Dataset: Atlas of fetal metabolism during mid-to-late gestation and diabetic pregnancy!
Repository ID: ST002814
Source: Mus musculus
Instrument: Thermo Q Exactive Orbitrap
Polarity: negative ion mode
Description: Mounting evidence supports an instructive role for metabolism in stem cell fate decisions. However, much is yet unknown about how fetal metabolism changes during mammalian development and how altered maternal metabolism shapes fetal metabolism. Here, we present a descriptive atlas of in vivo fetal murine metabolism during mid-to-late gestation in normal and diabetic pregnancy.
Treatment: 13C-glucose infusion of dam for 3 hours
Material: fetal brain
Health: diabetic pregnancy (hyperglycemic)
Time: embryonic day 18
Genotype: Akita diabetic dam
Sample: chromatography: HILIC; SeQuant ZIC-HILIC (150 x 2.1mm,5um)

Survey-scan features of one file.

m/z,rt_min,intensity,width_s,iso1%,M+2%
628.766,18.49,1.8e5,14,-,-
375.867,18.49,1.7e5,14,-,-
840.694,18.49,1.3e5,14,-,-
100.995,18.49,9.8e4,31,-,-
620.779,18.49,8.9e4,14,-,-
101.011,18.49,7.6e4,31,-,-
726.744,18.49,7.2e4,14,-,-
567.797,18.49,7.1e4,14,-,-
587.793,18.49,6.8e4,14,-,-
693.757,18.49,6.2e4,14,59,-
100.977,18.49,3.8e4,24,-,-
100.988,18.49,3.7e4,34,-,-
832.707,18.49,3.6e4,21,-,-
609.785,18.49,3.2e4,34,-,-
99.042,18.49,2.1e4,41,-,-
456.831,18.54,2.0e5,14,-,-
522.802,18.54,1.7e5,17,-,-
734.730,18.54,1.1e5,14,-,-
562.795,18.54,8.5e4,14,-,-
500.821,18.54,6.4e4,14,-,-
472.805,18.60,1.4e5,14,-,-
288.894,18.60,1.3e5,21,-,-
100.973,18.60,6.0e4,41,-,-
246.902,18.60,5.0e4,17,-,-
178.932,18.66,8.7e4,24,-,-
488.779,18.66,7.7e4,14,-,-
222.922,18.66,7.5e4,31,-,-
426.805,18.66,7.2e4,13,-,-
187.932,18.66,5.7e4,20,-,-
328.847,18.66,5.2e4,14,-,-
388.850,18.66,4.5e4,14,-,-
488.805,18.66,2.4e4,13,-,-
304.868,18.71,2.0e5,28,-,-
382.816,18.71,1.8e5,17,-,-
464.761,18.71,1.7e5,13,-,-
262.876,18.71,8.4e4,31,-,-
344.821,18.71,8.0e4,31,-,-
564.716,18.71,7.6e4,14,-,-
602.672,18.71,4.9e4,28,-,-
466.759,18.71,4.8e4,13,-,-
216.929,18.71,4.5e4,38,-,-
160.939,18.71,3.6e4,41,-,-
269.879,18.71,3.1e4,28,-,-
163.935,18.71,2.4e4,28,-,-
480.735,18.77,1.6e5,28,-,-
116.953,18.77,1.6e5,17,-,-
398.789,18.77,1.5e5,31,-,-
404.823,18.77,9.2e4,28,-,-
442.779,18.77,8.8e4,28,-,-
182.954,18.77,6.6e4,45,-,-
244.930,18.77,5.7e4,38,-,-
542.735,18.77,5.6e4,17,-,-
482.733,18.77,5.5e4,28,-,-
618.646,18.77,4.7e4,42,-,-
400.787,18.77,4.5e4,24,-,-
520.725,18.77,3.9e4,17,-,-
504.779,18.77,3.6e4,38,-,-
72.973,18.77,3.3e4,28,-,-
306.866,18.77,2.9e4,28,-,-
360.834,18.77,2.7e4,35,-,-
702.627,18.77,2.6e4,38,-,-
138.957,18.77,2.2e4,31,-,-
184.951,18.77,2.2e4,366,-,-
180.950,18.77,2.1e4,17,-,-
161.956,18.83,8.1e4,38,-,-
580.691,18.83,7.3e4,38,-,-
116.952,18.83,6.1e4,34,-,-
680.646,18.83,4.4e4,45,-,-
160.971,18.83,4.4e4,62,-,-
582.689,18.83,3.3e4,31,-,-
536.700,18.83,2.8e4,31,-,-
220.874,18.83,2.8e4,21,-,-
444.777,18.83,2.6e4,35,-,-
780.601,18.83,2.2e4,42,-,-
742.646,18.83,2.0e4,38,-,-
224.882,18.83,1.9e4,21,-,-
220.849,18.83,1.8e4,24,-,-
116.992,18.89,1.4e5,21,-,-
238.896,18.89,1.2e5,31,-,-
116.923,18.89,1.1e5,24,-,-
520.753,18.89,1.0e5,49,-,-
382.842,18.89,8.8e4,24,-,-
160.941,18.89,7.8e4,35,-,-
376.808,18.89,5.2e4,24,-,-
598.663,18.89,4.6e4,49,-,-
154.907,18.89,4.3e4,24,-,-
198.933,18.89,3.6e4,28,-,-
158.910,18.89,3.4e4,28,-,-
74.972,18.89,3.1e4,31,-,-
401.782,18.89,3.0e4,42,-,-
138.921,18.89,2.7e4,34,-,-
144.953,18.89,2.6e4,31,-,-
115.015,18.89,2.5e4,38,-,-
620.644,18.89,2.4e4,35,-,-
489.753,18.89,2.3e4,38,-,-
619.676,18.89,2.3e4,45,-,-
496.709,18.95,1.8e5,59,-,-
177.930,18.95,1.8e5,31,-,-
414.763,18.95,1.7e5,35,-,-
141.972,18.95,1.7e5,35,-,-
458.753,18.95,1.6e5,52,-,-
256.868,18.95,1.3e5,24,-,-
242.893,18.95,1.2e5,31,-,-
134.968,18.95,9.9e4,35,-,-
194.947,18.95,8.7e4,69,-,-
476.725,18.95,8.2e4,45,-,-
636.683,18.95,7.4e4,56,-,-
498.707,18.95,7.4e4,62,-,-
460.751,18.95,7.3e4,35,-,-
285.852,18.95,7.1e4,28,-,-
400.813,18.95,6.9e4,31,-,-
98.947,18.95,6.8e4,28,-,-
301.826,18.95,6.5e4,24,-,-
620.708,18.95,6.2e4,49,-,-
416.761,18.95,5.7e4,49,-,-
202.916,18.95,5.6e4,48,-,-
150.958,18.95,5.4e4,52,-,-
203.907,18.95,5.4e4,28,-,-
498.771,18.95,5.3e4,28,-,-
100.963,18.95,5.2e4,35,-,-
634.620,18.95,4.9e4,56,-,-
159.964,18.95,4.5e4,31,-,-
284.884,18.95,4.1e4,28,-,-
130.973,18.95,4.0e4,38,-,-
183.028,18.95,3.8e4,45,-,-
222.019,18.95,3.4e4,42,-,-
179.928,18.95,3.3e4,24,-,-
440.768,18.95,3.3e4,24,-,-
179.909,18.95,3.2e4,28,-,-
134.924,18.95,3.2e4,48,-,-
182.909,18.95,3.1e4,38,-,-
138.990,18.95,2.9e4,17,-,-
219.880,18.95,2.8e4,21,-,-
508.730,18.95,2.8e4,21,-,-
598.727,18.95,2.7e4,56,-,-
622.707,18.95,2.6e4,48,-,-
303.824,18.95,2.5e4,28,-,-
856.511,18.95,2.4e4,38,-,-
628.663,18.95,2.4e4,42,-,-
384.840,18.95,2.3e4,28,-,-
720.664,18.95,2.3e4,45,-,-
497.739,18.95,2.1e4,49,-,-
736.573,18.95,2.0e4,45,-,-
220.921,18.95,1.9e4,18,-,-
709.640,18.95,1.9e4,28,-,-
210.880,18.95,1.8e4,17,-,-
237.133,18.95,1.8e4,359,-,-
760.618,18.95,1.6e4,38,-,-
240.862,18.95,1.6e4,21,-,-
190.890,18.95,1.6e4,35,-,-
251.164,18.95,1.4e4,76,-,-
118.007,18.95,1.3e4,295,-,-
474.727,19.00,1.9e5,49,-,-
115.974,19.00,1.8e5,31,-,-
97.982,19.00,1.6e5,35,-,-
536.727,19.00,1.5e5,56,-,-
116.943,19.00,1.4e5,28,-,-
376.769,19.00,1.3e5,31,-,-
116.961,19.00,1.2e5,28,-,-
240.856,19.00,1.1e5,28,-,-
430.737,19.00,1.0e5,56,-,-
512.682,19.00,1.0e5,56,-,-
116.925,19.00,9.8e4,21,-,-
172.915,19.00,9.4e4,97,-,-
116.966,19.00,9.4e4,24,-,-
558.709,19.00,9.1e4,56,25,45
360.860,19.00,9.0e4,24,-,-
596.664,19.00,8.7e4,52,-,-
658.665,19.00,7.0e4,56,-,-
538.725,19.00,6.8e4,38,-,-
159.005,19.00,6.4e4,38,-,-
514.680,19.00,6.4e4,56,-,-
266.009,19.00,6.0e4,93,-,-
174.922,19.00,5.8e4,31,-,-
674.638,19.00,5.6e4,52,-,-
198.894,19.00,5.4e4,28,-,-
160.953,19.00,5.4e4,28,-,-
696.620,19.00,4.9e4,52,-,-
612.638,19.00,4.9e4,52,-,-
97.963,19.00,4.9e4,31,-,-
198.911,19.00,4.8e4,24,-,-
196.924,19.00,4.6e4,28,-,-
158.948,19.00,4.5e4,38,-,-
202.900,19.00,4.3e4,24,-,-
432.735,19.00,4.3e4,52,-,-
522.751,19.00,4.1e4,35,-,-
119.000,19.00,4.0e4,31,-,-
340.811,19.00,4.0e4,24,-,-
392.782,19.00,3.8e4,24,-,-
638.681,19.00,3.7e4,59,-,-
698.619,19.00,3.4e4,45,-,-
676.636,19.00,3.4e4,52,59,84
141.953,19.00,3.3e4,28,-,-
114.978,19.00,3.2e4,24,-,-
516.717,19.00,3.1e4,45,-,-
712.593,19.00,3.1e4,52,-,-
614.636,19.00,3.0e4,49,-,-
834.531,19.00,2.9e4,52,-,-
154.934,19.00,2.9e4,24,-,-
796.576,19.00,2.7e4,49,-,-
577.686,19.00,2.7e4,45,-,-
198.923,19.00,2.7e4,14,-,-
872.486,19.00,2.6e4,49,-,-
650.593,19.00,2.5e4,45,-,-
296.822,19.00,2.5e4,21,-,-
552.674,19.00,2.4e4,45,-,-
714.592,19.00,2.3e4,31,-,-
718.601,19.00,2.3e4,62,-,-
354.826,19.00,2.3e4,21,-,-
566.695,19.00,2.3e4,49,-,-
772.531,19.00,2.2e4,41,-,-
689.632,19.00,2.2e4,24,-,-
276.893,19.00,2.1e4,69,-,-
341.818,19.00,2.0e4,31,-,-
616.673,19.00,2.0e4,45,-,-
120.960,19.00,1.9e4,35,-,-
500.743,19.00,1.9e4,24,-,-
756.557,19.00,1.8e4,49,-,-
586.672,19.00,1.8e4,45,-,-
836.529,19.00,1.7e4,45,-,-
95.974,19.00,1.4e4,35,-,-
156.938,19.06,8.7e4,93,-,-
232.904,19.06,8.7e4,38,-,-
574.682,19.06,7.3e4,52,29,53
72.961,19.06,5.7e4,31,-,-
176.937,19.06,3.4e4,38,-,-
517.716,19.06,3.0e4,38,-,-
236.898,19.06,2.9e4,24,-,-
617.672,19.06,2.8e4,38,-,-
636.618,19.06,2.7e4,49,-,-
638.654,19.06,2.2e4,38,-,-
635.651,19.06,2.2e4,24,-,-
524.704,19.06,2.0e4,25,-,-
158.936,19.06,1.6e4,94,-,-
116.973,19.12,1.5e5,35,-,-
567.695,19.12,3.0e4,38,-,-
874.483,19.12,1.6e4,49,-,-
734.575,19.18,3.1e4,52,-,-
660.663,19.23,3.7e4,52,-,-
627.664,19.23,2.0e4,45,-,-
774.529,19.23,9.6e3,21,-,-
116.948,19.29,1.8e4,31,-,-
509.730,19.35,1.7e4,24,-,-
547.717,19.35,1.1e4,17,-,-
182.955,19.41,5.8e4,62,-,-
125.958,19.41,1.6e4,76,-,-
178.902,19.53,1.4e4,225,-,-
357.792,19.53,1.3e4,17,-,-
812.549,19.53,1.1e4,21,-,-
116.945,19.58,6.3e4,24,-,-
182.946,19.58,2.3e4,31,-,-
634.664,19.58,1.4e4,17,-,-
496.752,19.58,1.3e4,34,-,-
534.707,19.58,1.2e4,17,-,-
163.060,19.58,9.6e3,38,-,-
182.896,19.70,3.4e4,20,-,-
396.794,19.70,2.0e4,58,-,-
498.734,19.70,1.7e4,41,-,-
143.914,19.70,1.7e4,42,-,-
245.976,19.70,1.0e4,225,-,-
444.778,19.70,1.0e4,17,-,-
314.849,19.76,3.8e4,48,-,-
294.850,19.76,3.0e4,34,-,-
238.883,19.76,2.7e4,73,-,-
340.828,19.76,2.2e4,73,-,-
380.821,19.76,2.1e4,45,-,-
514.707,19.76,1.5e4,31,-,-
161.943,19.76,1.0e4,38,-,-
336.807,19.81,1.8e4,24,-,-
272.836,19.81,1.8e4,38,-,-
403.921,19.81,1.4e4,34,-,-
392.772,19.81,1.4e4,34,-,-
370.803,19.81,1.3e4,38,-,-
354.817,19.81,1.2e4,31,-,-
269.053,19.81,1.1e4,34,-,-
362.820,19.81,1.0e4,17,-,-
348.837,19.81,1.0e4,17,-,-
303.965,19.81,9.9e3,38,-,-
254.861,19.87,4.6e4,45,-,-
376.797,19.87,2.4e4,41,-,-
184.951,19.87,1.8e4,48,-,-
365.965,19.87,1.7e4,80,-,-
256.894,19.87,1.4e4,38,-,-
94.969,19.87,1.3e4,104,-,-
240.882,19.87,1.1e4,20,-,-
458.797,19.87,1.0e4,45,-,-
425.902,19.87,9.2e3,21,-,-
520.727,19.87,9.2e3,13,-,-
382.816,19.92,4.1e4,27,-,-
298.875,19.92,4.1e4,31,-,-
360.823,19.92,3.3e4,31,-,-
442.767,19.92,1.9e4,31,-,-
482.760,19.92,1.4e4,21,-,-
474.773,19.92,1.0e4,17,-,-
466.760,19.92,1.0e4,14,-,-
157.939,19.92,9.2e3,49,-,-
326.850,19.98,7.6e4,24,-,-
304.868,19.98,5.3e4,27,-,-
216.930,19.98,5.3e4,38,-,-
278.876,19.98,4.5e4,24,-,-
448.787,19.98,2.3e4,27,-,-
320.832,19.98,2.1e4,38,-,-
266.891,19.98,1.8e4,34,-,-
343.957,19.98,1.8e4,24,-,-
426.793,19.98,1.7e4,27,-,-
256.862,19.98,1.7e4,24,-,-
324.854,19.98,1.7e4,28,-,-
364.847,19.98,1.5e4,27,-,-
332.864,19.98,1.4e4,31,-,-
280.874,19.98,1.3e4,17,-,-
192.914,19.98,1.2e4,35,-,-
184.935,19.98,1.2e4,39,-,-
328.847,19.98,1.1e4,24,-,-
387.947,19.98,1.0e4,21,-,-
182.954,20.04,5.6e4,118,-,-
210.925,20.04,5.0e4,41,-,-
222.909,20.04,3.0e4,28,-,-
366.842,20.04,2.9e4,24,-,-
250.917,20.04,2.5e4,38,-,-
178.932,20.04,1.4e4,35,-,-
196.930,20.04,1.4e4,39,-,-
123.945,20.04,1.3e4,122,-,-
409.929,20.04,1.2e4,21,-,-
426.806,20.04,1.1e4,21,-,-
466.786,20.04,1.1e4,14,-,-
352.839,20.04,9.3e3,42,-,-
238.888,20.10,5.4e4,42,-,-
270.892,20.10,4.4e4,42,-,-
262.902,20.10,4.0e4,35,-,-
282.902,20.10,3.2e4,38,-,-
344.849,20.10,2.6e4,45,-,-
306.002,20.10,1.8e4,31,-,-
174.916,20.10,1.7e4,35,-,-
432.814,20.10,1.6e4,24,-,-
287.991,20.10,1.6e4,35,-,-
392.832,20.10,1.5e4,52,-,-
240.920,20.10,1.5e4,42,-,-
349.991,20.10,9.8e3,42,-,-
187.933,20.10,9.6e3,28,-,-
316.877,20.10,9.3e3,24,-,-
244.904,20.16,1.1e5,39,-,-
310.876,20.16,4.6e4,63,-,-
182.979,20.16,2.5e4,21,-,-
327.983,20.16,1.9e4,42,-,-
304.859,20.16,1.8e4,42,-,-
240.888,20.16,1.6e4,42,-,-
182.943,20.16,1.5e4,35,-,-
292.874,20.16,1.5e4,35,-,-
330.858,20.16,1.4e4,56,-,-
393.955,20.16,1.3e4,38,-,-
348.872,20.16,9.3e3,52,-,-
370.850,20.21,1.8e4,59,-,-
310.884,20.21,1.5e4,56,-,-
410.820,20.21,1.3e4,28,-,-
322.870,20.21,1.3e4,35,-,-
120.971,20.33,1.7e5,480,-,-
288.894,20.33,2.2e4,180,-,-
184.952,20.33,1.7e4,41,-,-
350.868,20.45,1.9e4,59,-,-
316.891,20.45,1.5e4,177,-,-
184.989,20.45,1.5e4,49,-,-
94.982,20.45,1.2e4,59,-,-
272.921,20.45,1.0e4,98,-,-
78.957,20.51,1.8e4,242,-,-
476.814,20.51,9.2e3,31,-,-
182.956,20.56,5.6e4,66,-,-
184.951,20.56,1.7e4,108,-,-
224.914,20.56,1.7e4,169,-,-
138.981,20.56,1.3e4,217,-,-
140.976,20.68,8.6e4,183,-,-
182.937,20.68,5.6e4,63,-,-
248.926,20.68,1.2e4,156,-,-
256.914,20.68,1.0e4,149,-,-
178.974,20.74,2.8e4,163,-,-
171.958,20.74,1.3e4,211,-,-
122.966,20.80,2.0e5,186,-,-
182.944,20.80,1.8e4,21,-,-
334.894,20.80,1.6e4,119,-,-
206.936,20.80,1.3e4,156,-,-
136.960,20.80,1.2e4,156,-,-
288.885,20.80,1.1e4,159,-,-
266.928,20.85,2.9e4,156,-,-
184.986,20.85,1.9e4,38,-,-
96.958,20.85,1.3e4,218,-,-
192.918,20.85,1.2e4,146,-,-
394.857,20.85,9.3e3,155,-,-
300.915,20.91,1.6e4,156,-,-
234.956,20.91,1.1e4,146,-,-
166.060,20.97,1.2e4,90,-,-
260.922,20.97,1.1e4,153,-,-
200.956,21.03,7.1e4,163,-,-
234.943,21.03,3.8e4,160,-,-
296.881,21.03,1.9e4,218,-,-
118.950,21.09,1.8e4,183,-,-
160.963,21.20,2.4e4,160,-,-
342.871,21.20,9.7e3,136,-,-
158.942,21.26,2.4e4,166,-,-
258.947,21.26,1.7e4,153,-,-
300.903,21.26,1.4e4,159,-,-
294.922,21.26,1.0e4,139,-,-
